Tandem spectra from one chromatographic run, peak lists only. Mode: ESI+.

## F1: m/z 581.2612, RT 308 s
(161.1298 262)
(181.1242 448)
(315.1552 292)
(355.2101 289)
(391.2536 301)
(401.2870 436)
(402.2888 292)
(483.2873 521)
(484.2977 256)
(501.3022 253)
(563.3256 362)
(578.3273 283)
(579.4020 253)
(581.2647 999)

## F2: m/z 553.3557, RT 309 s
(97.0988 999)
(111.1175 517)
(125.1295 755)
(139.1504 597)
(161.0972 251)
(164.0820 251)
(179.1835 254)
(181.0702 254)
(183.0964 476)
(193.0875 487)
(194.0969 270)
(227.1226 304)
(537.3464 245)
(551.3159 386)

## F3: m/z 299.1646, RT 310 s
(99.0459 232)
(104.9615 633)
(105.0661 256)
(109.0993 637)
(110.1010 307)
(111.0755 236)
(135.1163 303)
(138.1321 268)
(169.1267 315)
(179.1784 319)
(185.1026 275)
(257.2457 389)
(279.2279 472)
(299.1655 999)

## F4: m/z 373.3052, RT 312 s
(113.9688 94)
(135.1169 91)
(155.1477 114)
(169.0961 92)
(177.1296 83)
(179.1089 82)
(185.1160 108)
(254.2486 999)
(255.2513 330)
(263.2350 120)
(295.2221 136)
(307.1834 82)
(351.1544 117)
(373.3078 936)

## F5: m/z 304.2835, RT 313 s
(121.0971 107)
(123.1193 122)
(124.1292 115)
(127.0694 96)
(137.0638 127)
(155.0781 107)
(161.1321 104)
(185.1529 93)
(217.1884 110)
(238.2551 90)
(257.1480 93)
(268.2653 364)
(271.1724 191)
(304.2859 999)

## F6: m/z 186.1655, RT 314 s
(113.0957 162)
(114.0901 321)
(128.1051 999)
(140.1165 157)
(142.1205 560)
(143.1185 176)
(144.1355 138)
(156.1378 457)
(157.1134 138)
(168.1428 131)
(169.1415 178)
(170.1511 385)
(184.1680 124)
(186.1688 272)

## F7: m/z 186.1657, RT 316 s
(95.0842 137)
(107.0661 130)
(114.0911 259)
(128.1055 999)
(135.0697 118)
(142.1227 311)
(143.1279 198)
(167.1069 158)
(168.1157 139)
(169.0857 71)
(170.1541 217)
(181.9485 111)
(182.1485 101)
(184.1627 153)

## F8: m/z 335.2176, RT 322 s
(85.0705 31)
(135.0793 117)
(158.1117 119)
(160.1204 110)
(190.1265 110)
(203.1319 156)
(237.1506 73)
(279.1855 130)
(291.2367 121)
(309.2346 90)
(315.1339 64)
(317.2406 108)
(333.2427 99)
(335.2214 999)

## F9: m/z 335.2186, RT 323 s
(93.0668 30)
(147.1157 34)
(174.0712 50)
(189.1213 22)
(195.1163 27)
(219.1442 39)
(243.0957 33)
(273.2294 36)
(297.2102 24)
(301.1903 43)
(317.2445 43)
(319.1900 26)
(333.1327 27)
(335.2142 999)

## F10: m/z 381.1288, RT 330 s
(95.0870 100)
(109.0989 102)
(125.0941 241)
(149.1413 109)
(156.1003 120)
(167.0735 96)
(169.1231 175)
(173.1300 94)
(207.1413 100)
(220.1400 110)
(221.1137 100)
(224.1137 128)
(343.2626 194)
(381.1317 999)

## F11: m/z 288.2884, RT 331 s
(96.0857 67)
(111.0813 47)
(136.1166 68)
(199.1104 40)
(225.2146 43)
(226.2571 44)
(234.1792 53)
(240.2644 200)
(241.1419 36)
(247.1253 40)
(252.2601 45)
(270.2780 331)
(271.2815 91)
(288.2911 999)

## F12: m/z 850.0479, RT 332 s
(299.9355 102)
(313.3244 123)
(327.2469 198)
(407.2122 176)
(429.1891 188)
(445.1609 106)
(451.2379 102)
(467.1947 182)
(563.9733 105)
(676.0042 114)
(753.4993 129)
(808.0035 999)
(808.9987 296)
(850.0511 288)

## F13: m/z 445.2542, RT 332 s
(101.0605 108)
(107.0808 114)
(118.0839 92)
(133.0933 83)
(151.0946 191)
(195.1201 79)
(305.2640 999)
(306.2693 261)
(323.3094 75)
(340.3184 134)
(349.3024 85)
(392.1719 100)
(443.2751 116)
(445.2532 138)

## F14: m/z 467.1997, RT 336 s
(113.0950 43)
(209.1178 59)
(211.1310 52)
(229.1496 103)
(246.1428 44)
(247.1505 95)
(273.1738 72)
(317.1977 52)
(361.2243 123)
(387.2443 323)
(388.2451 88)
(405.2557 58)
(430.2129 44)
(467.1980 999)

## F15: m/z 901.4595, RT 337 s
(371.2752 999)
(372.2780 212)
(373.2825 37)
(451.2328 47)
(473.2143 250)
(474.2198 51)
(821.5003 166)
(822.5041 66)

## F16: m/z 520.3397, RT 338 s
(151.0739 229)
(184.0689 616)
(206.1268 191)
(227.1818 385)
(284.1786 211)
(305.1755 211)
(469.3332 194)
(501.3361 201)
(502.3273 206)
(517.2365 731)
(517.3099 209)
(518.2384 639)
(518.3135 397)
(520.3420 999)

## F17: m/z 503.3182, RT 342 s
(125.0914 85)
(129.0683 48)
(163.0816 53)
(175.1137 85)
(182.1081 60)
(199.1724 72)
(245.1464 57)
(259.1115 59)
(269.1918 60)
(301.2114 53)
(313.2141 73)
(407.3483 67)
(501.2876 97)
(503.3201 999)

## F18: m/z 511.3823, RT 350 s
(89.0580 465)
(127.0725 303)
(133.0815 348)
(143.1062 320)
(155.1147 388)
(221.1351 437)
(229.1445 295)
(240.1855 287)
(333.1960 283)
(371.2224 490)
(441.3457 299)
(509.2864 299)
(509.4073 283)
(511.3851 999)

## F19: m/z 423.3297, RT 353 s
(89.0564 400)
(99.0790 270)
(105.0713 180)
(109.1026 166)
(110.1033 170)
(122.0618 218)
(133.0863 528)
(177.1066 459)
(214.1450 180)
(239.1521 249)
(283.1784 544)
(295.1713 161)
(421.3362 620)
(423.3233 999)

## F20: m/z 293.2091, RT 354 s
(97.0986 151)
(151.0925 162)
(151.1122 229)
(159.1143 210)
(162.0948 156)
(195.0999 175)
(211.0694 180)
(218.1588 156)
(257.1884 170)
(274.1826 253)
(275.1949 999)
(276.2008 218)
(277.2249 242)
(293.2126 649)

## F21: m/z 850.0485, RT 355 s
(223.1346 36)
(245.9319 40)
(266.9259 36)
(299.9264 81)
(338.9553 38)
(460.2826 37)
(543.9688 64)
(655.9753 47)
(675.9832 89)
(693.9985 46)
(695.9967 37)
(808.0035 999)
(809.0115 184)
(850.0444 445)

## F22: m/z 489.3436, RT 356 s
(89.0592 65)
(187.1092 47)
(298.1568 54)
(321.2044 47)
(407.2756 49)
(407.3294 188)
(408.3371 105)
(453.3282 53)
(455.3386 51)
(469.3249 57)
(471.3406 62)
(487.2301 262)
(487.3492 53)
(489.3381 999)

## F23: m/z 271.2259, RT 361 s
(95.0883 192)
(111.1133 243)
(135.1146 166)
(136.1184 214)
(139.1439 199)
(141.0559 290)
(159.0810 206)
(167.1394 243)
(193.1961 138)
(205.1898 138)
(211.2049 199)
(223.2027 264)
(254.2191 217)
(271.2281 999)

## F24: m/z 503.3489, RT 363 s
(111.1135 57)
(121.1038 79)
(125.0975 63)
(177.1073 64)
(200.1278 58)
(203.1835 61)
(217.0859 62)
(231.1216 120)
(235.1343 88)
(407.3348 74)
(425.3134 88)
(486.3139 81)
(501.3080 115)
(503.3510 999)

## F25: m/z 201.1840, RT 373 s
(84.0504 101)
(103.0693 27)
(114.9719 110)
(154.9803 115)
(155.1011 85)
(159.1417 153)
(163.1465 110)
(183.0704 63)
(183.1679 137)
(201.1810 999)

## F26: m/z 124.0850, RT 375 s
(123.0414 55)
(123.0828 539)
(123.1210 137)
(124.0869 999)

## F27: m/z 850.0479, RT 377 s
(227.2010 79)
(245.9394 59)
(259.9434 54)
(299.9287 47)
(320.9355 45)
(355.2792 63)
(543.9587 74)
(563.9629 72)
(675.9921 110)
(693.9877 43)
(695.9781 62)
(808.0026 999)
(808.9971 96)
(850.0416 424)

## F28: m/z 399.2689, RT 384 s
(107.0840 139)
(111.0833 148)
(151.0804 181)
(171.0979 132)
(178.1726 119)
(215.1742 126)
(222.1511 113)
(228.2297 132)
(296.2972 701)
(297.2932 249)
(321.1653 119)
(360.2257 130)
(397.2839 157)
(399.2675 999)

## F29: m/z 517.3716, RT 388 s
(121.1019 39)
(140.1184 36)
(177.1090 38)
(191.0986 28)
(227.1272 35)
(227.2301 29)
(265.2402 34)
(311.2598 28)
(314.1686 33)
(457.2670 33)
(477.3005 33)
(515.3073 48)
(515.3622 155)
(517.3729 999)

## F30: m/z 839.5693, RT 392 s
(213.7680 12)
(227.1626 12)
(259.1732 18)
(498.3403 16)
(515.2631 13)
(545.2773 67)
(546.2813 14)
(547.2540 11)
(699.4052 15)
(836.5234 15)
(836.6140 19)
(837.5077 14)
(837.6077 12)
(839.5706 999)

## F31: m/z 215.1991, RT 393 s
(83.0454 114)
(85.1024 86)
(86.1032 120)
(95.0842 122)
(97.0998 82)
(99.1150 74)
(101.0589 83)
(109.0994 70)
(118.0965 78)
(153.1276 89)
(179.0978 88)
(181.1530 86)
(195.1824 128)
(215.1965 999)

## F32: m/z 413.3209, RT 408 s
(95.0891 52)
(107.0682 43)
(116.0730 43)
(117.0721 37)
(149.1331 45)
(161.1276 39)
(167.1033 48)
(180.9890 38)
(184.0700 37)
(209.1583 50)
(211.2383 45)
(247.1711 49)
(411.2817 37)
(413.3223 999)

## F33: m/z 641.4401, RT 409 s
(95.0842 319)
(137.1302 953)
(185.1375 223)
(199.1538 290)
(223.1425 203)
(239.1487 324)
(253.1927 391)
(435.3251 300)
(445.2553 254)
(623.4301 999)
(624.4376 464)
(625.4453 351)
(639.4456 238)
(641.4421 954)

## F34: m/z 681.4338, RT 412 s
(171.1161 86)
(184.0712 240)
(246.1019 83)
(275.1985 98)
(297.2035 94)
(381.2620 85)
(422.2439 89)
(493.3337 76)
(664.4265 110)
(665.4370 87)
(678.4745 341)
(679.4271 175)
(679.4805 142)
(681.4337 999)

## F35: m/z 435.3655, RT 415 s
(86.1035 94)
(96.0888 115)
(113.0664 138)
(133.0847 350)
(137.0945 161)
(161.0910 144)
(177.1097 263)
(221.1305 130)
(222.1617 121)
(239.1482 441)
(255.2302 206)
(329.2944 101)
(433.2885 185)
(435.3700 999)

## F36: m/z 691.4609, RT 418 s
(184.0724 8)
(209.0591 5)
(256.2335 8)
(347.1694 5)
(463.2533 15)
(571.4169 15)
(572.4213 7)
(689.4418 9)
(691.4595 999)

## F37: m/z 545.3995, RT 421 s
(105.0675 15)
(249.0766 14)
(263.0560 47)
(267.1463 16)
(319.1098 106)
(320.1093 19)
(375.1691 145)
(376.1698 31)
(393.1764 22)
(431.2327 75)
(487.2958 201)
(488.2975 69)
(543.3329 29)
(545.4010 999)

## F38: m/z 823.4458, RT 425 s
(184.0757 18)
(191.1393 9)
(205.1233 8)
(703.4911 46)
(704.5004 11)
(705.5059 11)
(721.5057 21)
(722.5124 33)
(723.5129 26)
(724.5247 8)
(743.5537 36)
(744.5438 27)
(821.5371 8)
(823.4433 999)

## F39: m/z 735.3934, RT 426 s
(177.1116 14)
(221.1403 9)
(237.1150 9)
(339.2858 31)
(435.3196 9)
(615.4441 101)
(616.4451 33)
(617.4491 9)
(633.4476 10)
(634.4582 20)
(635.4658 14)
(655.5018 79)
(656.4962 29)
(735.3920 999)

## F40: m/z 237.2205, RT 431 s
(93.0675 21)
(95.0832 13)
(107.0843 57)
(121.0974 36)
(123.1226 9)
(124.1190 42)
(149.1350 38)
(150.1400 48)
(193.1622 21)
(219.2117 204)
(220.2005 22)
(237.2171 999)

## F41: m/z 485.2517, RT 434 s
(89.0582 8)
(133.0862 7)
(142.9344 6)
(195.1214 104)
(196.1246 8)
(209.1177 7)
(405.2998 8)
(405.3539 35)
(406.3641 13)
(485.2523 999)

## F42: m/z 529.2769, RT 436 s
(187.1447 26)
(239.1488 22)
(277.2097 17)
(313.2157 15)
(409.3205 23)
(449.3800 28)
(485.2469 43)
(486.2545 18)
(487.2634 13)
(511.3852 36)
(527.3284 19)
(527.3788 29)
(527.4584 14)
(529.2773 999)

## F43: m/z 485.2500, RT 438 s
(123.0427 14)
(171.1178 14)
(187.0984 16)
(195.1213 82)
(203.1839 12)
(251.0980 22)
(285.2227 12)
(345.2372 12)
(405.3539 119)
(415.2119 14)
(452.3003 12)
(483.2378 12)
(483.3400 35)
(485.2489 999)

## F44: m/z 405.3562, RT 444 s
(109.0933 59)
(133.0864 299)
(151.0946 116)
(163.1112 59)
(195.1217 699)
(195.1568 60)
(205.1601 57)
(212.2443 82)
(239.0924 70)
(242.0556 59)
(247.2157 83)
(266.2151 61)
(403.2751 109)
(405.3587 999)

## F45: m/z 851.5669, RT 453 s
(173.1349 59)
(196.1460 56)
(200.0066 57)
(320.9175 59)
(407.2250 57)
(407.2929 69)
(431.9492 65)
(573.3186 60)
(694.0017 97)
(807.9966 409)
(848.5276 69)
(848.6154 69)
(850.0454 119)
(851.5737 999)

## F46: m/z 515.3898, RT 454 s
(111.0792 25)
(139.0760 14)
(151.1440 22)
(167.1005 15)
(184.0718 15)
(275.1062 22)
(309.2792 21)
(322.3220 14)
(513.3400 463)
(515.3907 999)

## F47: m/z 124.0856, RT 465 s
(123.1130 48)
(124.0850 999)

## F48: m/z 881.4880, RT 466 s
(257.1518 20)
(371.1679 16)
(383.3028 25)
(467.3108 15)
(481.3108 19)
(761.5366 90)
(762.5340 32)
(779.5713 15)
(780.5554 37)
(781.5356 18)
(801.5938 20)
(878.6084 21)
(879.5535 21)
(881.4857 999)

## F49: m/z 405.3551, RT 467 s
(89.0565 157)
(125.0574 103)
(128.1156 77)
(133.0859 213)
(161.1224 81)
(177.1229 78)
(195.1192 999)
(196.1280 160)
(211.2429 107)
(300.2965 197)
(349.2820 113)
(360.3189 117)
(387.3257 84)
(403.2783 78)

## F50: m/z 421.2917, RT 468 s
(89.0617 59)
(109.0655 38)
(135.1136 36)
(152.1461 38)
(163.1497 37)
(169.0991 36)
(243.1364 36)
(294.1769 36)
(308.2333 39)
(358.3193 37)
(405.3459 52)
(419.2867 54)
(419.3394 57)
(421.2941 999)

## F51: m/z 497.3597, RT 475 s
(85.0630 51)
(183.1126 66)
(184.0858 59)
(195.0990 100)
(313.2097 72)
(335.3378 66)
(381.2795 299)
(382.2916 98)
(395.2890 94)
(396.2765 66)
(424.2862 66)
(439.3231 103)
(495.4557 54)
(497.3634 999)

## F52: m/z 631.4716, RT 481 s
(95.0495 60)
(95.0861 71)
(265.1756 60)
(290.1525 56)
(299.2023 51)
(308.1821 51)
(314.2267 53)
(317.1602 64)
(341.2546 52)
(449.3279 56)
(628.4314 52)
(629.3986 60)
(629.4780 66)
(631.4703 999)

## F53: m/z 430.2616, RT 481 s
(119.0821 336)
(123.1114 384)
(135.1183 478)
(136.1156 284)
(159.1179 394)
(208.9488 284)
(275.2683 447)
(303.2590 284)
(324.3152 468)
(347.3218 347)
(413.3401 694)
(427.3627 289)
(428.2930 284)
(430.2643 999)

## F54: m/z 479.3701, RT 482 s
(98.0991 179)
(111.0440 171)
(125.0584 174)
(153.0891 204)
(165.1347 197)
(179.1140 197)
(197.0843 151)
(211.0541 151)
(223.1296 999)
(224.1327 143)
(230.1718 156)
(293.1088 143)
(463.4089 220)
(477.3396 452)

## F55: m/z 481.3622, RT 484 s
(167.0683 458)
(177.0975 397)
(186.1492 307)
(191.0776 318)
(205.1175 284)
(209.1239 363)
(209.1477 329)
(223.1271 386)
(235.0899 269)
(423.2061 329)
(478.3605 291)
(479.3054 447)
(479.3341 745)
(481.3636 999)

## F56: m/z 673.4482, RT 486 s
(191.1788 9)
(273.1847 8)
(312.2900 7)
(319.2870 9)
(323.1116 8)
(331.1698 8)
(363.1561 15)
(390.1744 8)
(407.1887 56)
(615.4411 102)
(616.4506 26)
(617.4536 12)
(671.4613 24)
(673.4471 999)

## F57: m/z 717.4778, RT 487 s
(89.0564 23)
(99.0471 30)
(125.0565 24)
(175.1262 22)
(261.1610 24)
(290.1547 24)
(293.2113 35)
(375.1959 25)
(407.1930 27)
(618.4671 23)
(659.4695 103)
(660.4799 40)
(715.4907 44)
(717.4752 999)

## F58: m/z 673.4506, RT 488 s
(101.0574 45)
(247.0443 47)
(312.0924 50)
(312.3057 53)
(349.2008 51)
(357.2533 57)
(363.1687 42)
(407.1986 60)
(615.4507 114)
(616.4352 46)
(653.4655 41)
(671.4507 95)
(671.5013 83)
(673.4542 999)

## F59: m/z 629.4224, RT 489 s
(179.0646 435)
(181.0760 411)
(188.1167 484)
(205.1236 496)
(261.1823 454)
(292.2607 435)
(357.2049 748)
(411.3700 613)
(424.3344 441)
(427.3616 735)
(457.3408 429)
(627.3062 423)
(627.4402 999)
(627.4880 515)

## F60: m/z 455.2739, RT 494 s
(115.0725 240)
(152.0770 261)
(154.1219 313)
(155.1114 343)
(165.1270 326)
(209.1527 369)
(213.1654 334)
(241.1925 356)
(242.2942 309)
(283.2639 253)
(297.1782 287)
(338.1939 279)
(401.2563 300)
(455.2716 999)

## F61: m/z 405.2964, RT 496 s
(121.0974 118)
(149.0535 256)
(163.0793 107)
(171.1270 58)
(218.1247 98)
(345.2260 109)
(366.0532 91)
(400.8481 36)
(403.2595 131)
(405.2956 999)

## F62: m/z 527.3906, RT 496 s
(105.0708 21)
(151.1142 17)
(193.0825 21)
(207.1007 15)
(240.2088 15)
(253.2274 21)
(260.2137 15)
(285.2415 18)
(297.2169 15)
(465.3588 17)
(492.3631 25)
(510.3757 18)
(525.3826 31)
(527.3917 999)

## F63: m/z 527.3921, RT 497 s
(99.0464 25)
(107.0832 25)
(109.0983 44)
(147.1134 32)
(177.1234 35)
(183.1455 25)
(193.0108 24)
(244.1246 23)
(267.1972 24)
(273.1639 47)
(509.3961 35)
(525.3489 26)
(525.3983 25)
(527.3889 999)

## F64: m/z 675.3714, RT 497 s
(108.0855 21)
(239.0879 24)
(276.2382 21)
(283.1100 23)
(308.1489 21)
(315.1949 22)
(379.2412 22)
(428.3600 28)
(437.3235 21)
(449.3239 29)
(555.4252 84)
(672.5015 25)
(673.4584 78)
(675.3712 999)

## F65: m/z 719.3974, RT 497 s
(117.0952 28)
(164.1451 29)
(215.1389 30)
(249.1522 40)
(283.1140 29)
(388.2551 30)
(419.3331 33)
(599.4463 161)
(600.4517 76)
(619.4315 26)
(707.4178 31)
(716.5029 44)
(717.4771 36)
(719.3973 999)

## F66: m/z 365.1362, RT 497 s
(99.0431 141)
(99.1184 166)
(180.1077 101)
(181.1597 111)
(182.1604 111)
(187.1430 164)
(219.2136 86)
(274.2365 164)
(299.8937 93)
(305.1592 101)
(349.2387 98)
(363.1927 93)
(363.2867 229)
(365.1395 999)

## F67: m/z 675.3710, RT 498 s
(117.0910 31)
(141.1003 28)
(173.0921 27)
(175.1252 30)
(317.2107 27)
(351.2141 31)
(417.2139 28)
(421.2172 34)
(555.4138 77)
(556.4160 31)
(595.4689 34)
(673.4604 81)
(673.5035 46)
(675.3704 999)

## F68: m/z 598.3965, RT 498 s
(138.1327 89)
(142.1218 97)
(151.0727 92)
(170.1055 84)
(177.1102 158)
(231.0992 91)
(341.3385 89)
(377.2149 169)
(421.2443 104)
(563.4272 120)
(595.9196 164)
(596.4031 121)
(596.5065 84)
(598.3904 999)

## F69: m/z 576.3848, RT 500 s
(105.0673 177)
(110.1072 192)
(133.0847 297)
(177.1080 249)
(287.2016 179)
(315.2803 202)
(317.1685 269)
(326.2124 202)
(335.1810 237)
(385.3675 336)
(459.3925 244)
(573.4168 309)
(574.4072 341)
(576.3770 999)

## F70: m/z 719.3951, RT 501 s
(136.1080 20)
(171.1363 24)
(173.1264 21)
(175.1334 19)
(250.1884 19)
(271.1641 19)
(373.2531 19)
(387.2849 19)
(419.3088 20)
(599.4445 87)
(639.5035 18)
(701.5012 19)
(717.4805 142)
(719.3953 999)

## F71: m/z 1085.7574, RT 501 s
(165.1258 63)
(195.0978 67)
(201.1577 58)
(209.1084 65)
(281.1687 69)
(413.0827 59)
(434.2225 74)
(493.3920 56)
(499.2666 67)
(665.3467 51)
(921.6683 63)
(1082.7933 55)
(1083.7865 100)
(1085.7535 999)

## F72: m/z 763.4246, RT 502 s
(175.1346 33)
(193.1219 27)
(195.1761 24)
(397.3375 21)
(468.3890 22)
(471.3421 25)
(643.4713 112)
(644.4698 35)
(661.4960 29)
(662.4819 24)
(663.4967 30)
(675.4366 33)
(761.5199 40)
(763.4264 999)

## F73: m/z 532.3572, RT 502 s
(89.0605 100)
(111.1206 107)
(159.0960 70)
(177.1133 161)
(195.2114 76)
(229.1262 69)
(239.1532 88)
(305.2030 65)
(314.7445 65)
(341.3302 77)
(482.2442 65)
(521.8735 79)
(530.3912 88)
(532.3572 999)

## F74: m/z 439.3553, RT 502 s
(109.0990 182)
(111.0432 234)
(121.1019 254)
(165.1627 177)
(203.1215 157)
(204.1874 167)
(246.1662 198)
(259.1229 177)
(262.1614 175)
(265.2493 162)
(287.2340 167)
(437.3318 185)
(437.3587 241)
(439.3614 999)

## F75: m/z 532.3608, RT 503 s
(97.0981 216)
(100.1166 216)
(133.0860 425)
(154.1357 271)
(162.1151 236)
(165.0965 271)
(239.1304 228)
(262.1980 201)
(277.1374 472)
(279.2305 197)
(521.9728 212)
(529.3848 291)
(530.3663 346)
(532.3610 999)

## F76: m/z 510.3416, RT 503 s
(85.1022 259)
(89.0584 428)
(133.0852 632)
(207.0994 373)
(211.1711 230)
(225.1121 383)
(252.1208 268)
(326.3041 220)
(337.3036 262)
(377.2090 252)
(419.2349 230)
(507.3657 463)
(508.5408 999)
(510.3446 897)

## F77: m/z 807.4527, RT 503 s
(101.0579 27)
(166.1025 28)
(218.1249 25)
(363.1820 30)
(365.1333 32)
(510.3300 36)
(517.3287 29)
(687.4919 50)
(706.5058 42)
(707.5357 29)
(803.5302 55)
(804.5675 51)
(805.5535 77)
(807.4504 999)

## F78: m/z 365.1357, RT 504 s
(86.0631 167)
(159.1136 198)
(189.1147 138)
(239.1612 107)
(303.2417 170)
(305.1700 146)
(328.2619 107)
(363.1602 102)
(363.2790 167)
(365.1339 999)

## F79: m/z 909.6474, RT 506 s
(101.0977 8)
(229.0905 9)
(291.2664 8)
(387.4240 8)
(469.2840 18)
(473.2374 8)
(731.5071 11)
(905.5821 8)
(905.6889 28)
(906.6305 8)
(906.7169 17)
(907.5883 11)
(907.6327 9)
(909.6422 999)

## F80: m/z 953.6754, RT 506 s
(137.0936 53)
(176.0665 55)
(227.1227 62)
(233.1111 111)
(282.1441 63)
(484.3712 54)
(489.3591 400)
(490.3572 131)
(491.3569 52)
(949.6291 50)
(950.7668 67)
(951.5884 60)
(951.6368 65)
(953.6718 999)

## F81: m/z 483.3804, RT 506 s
(85.0603 104)
(99.0433 207)
(101.0567 104)
(155.1044 124)
(165.1256 228)
(175.1113 169)
(179.0741 115)
(211.1294 999)
(243.2402 89)
(254.2490 93)
(311.2825 103)
(443.2410 86)
(481.3878 184)
(483.3801 325)

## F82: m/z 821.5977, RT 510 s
(237.1174 97)
(271.2631 118)
(293.1697 107)
(381.1907 112)
(475.3282 94)
(561.4274 119)
(649.4390 95)
(651.4462 129)
(817.5474 98)
(818.5605 98)
(818.6522 130)
(819.5151 111)
(819.5744 156)
(821.5999 999)

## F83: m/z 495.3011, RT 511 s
(121.0996 62)
(125.0585 75)
(127.1139 65)
(193.1188 64)
(195.0979 57)
(201.1538 69)
(209.1238 61)
(239.1595 77)
(297.2220 56)
(475.3771 58)
(492.3739 189)
(493.3620 70)
(493.3887 62)
(495.3057 999)

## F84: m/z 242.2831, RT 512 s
(101.0561 88)
(242.2814 999)

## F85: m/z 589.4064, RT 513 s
(85.0658 51)
(125.0991 65)
(165.0921 52)
(256.2412 44)
(273.1861 146)
(281.1438 50)
(317.2456 51)
(319.2248 54)
(333.1711 151)
(335.1841 103)
(356.1863 48)
(587.3904 46)
(587.4398 65)
(589.4009 999)

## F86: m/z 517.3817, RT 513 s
(97.0635 86)
(109.0638 82)
(128.1068 70)
(161.1278 76)
(180.1410 70)
(233.1126 259)
(235.1289 371)
(252.1554 73)
(253.2220 74)
(261.1487 519)
(268.3137 77)
(403.3138 92)
(515.3610 637)
(517.3894 999)

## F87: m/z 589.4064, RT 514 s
(147.1117 101)
(193.1157 122)
(215.1856 136)
(233.1159 90)
(255.1168 72)
(273.1857 106)
(297.2845 84)
(299.2589 178)
(333.1638 101)
(335.1729 86)
(587.3890 136)
(587.4347 149)
(587.4626 152)
(589.4088 999)

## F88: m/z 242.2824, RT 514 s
(101.0571 45)
(141.0809 35)
(183.1023 61)
(188.0817 70)
(207.1502 17)
(223.1973 50)
(242.2856 999)

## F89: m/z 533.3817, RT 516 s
(85.0956 35)
(91.0518 30)
(117.0872 31)
(124.0443 35)
(221.0807 31)
(249.1085 55)
(262.2428 35)
(265.1060 50)
(279.1537 39)
(280.2577 52)
(283.2771 32)
(531.3565 58)
(531.4012 43)
(533.3786 999)

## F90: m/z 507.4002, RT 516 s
(95.0471 217)
(95.0849 245)
(167.1056 251)
(171.1141 348)
(223.1307 620)
(267.1543 400)
(299.3121 258)
(377.1850 241)
(491.4137 327)
(504.3796 220)
(505.3026 203)
(505.3470 851)
(505.3752 872)
(507.3932 999)

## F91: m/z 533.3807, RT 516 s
(118.0894 28)
(167.1020 23)
(177.0868 23)
(209.1157 27)
(224.1190 24)
(224.1421 30)
(254.2487 25)
(277.1419 33)
(279.1570 35)
(280.2646 29)
(282.2752 41)
(531.3624 26)
(531.3981 66)
(533.3798 999)

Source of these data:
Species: Homo sapiens
MS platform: maXis
Preparation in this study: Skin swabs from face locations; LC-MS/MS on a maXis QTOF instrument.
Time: day 1, 0 hours after first use
Material: facial skin swab
Treatment: Colgate facial cleanser
Title: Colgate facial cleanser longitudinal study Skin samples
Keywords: Facial cleanser, skin, temporal
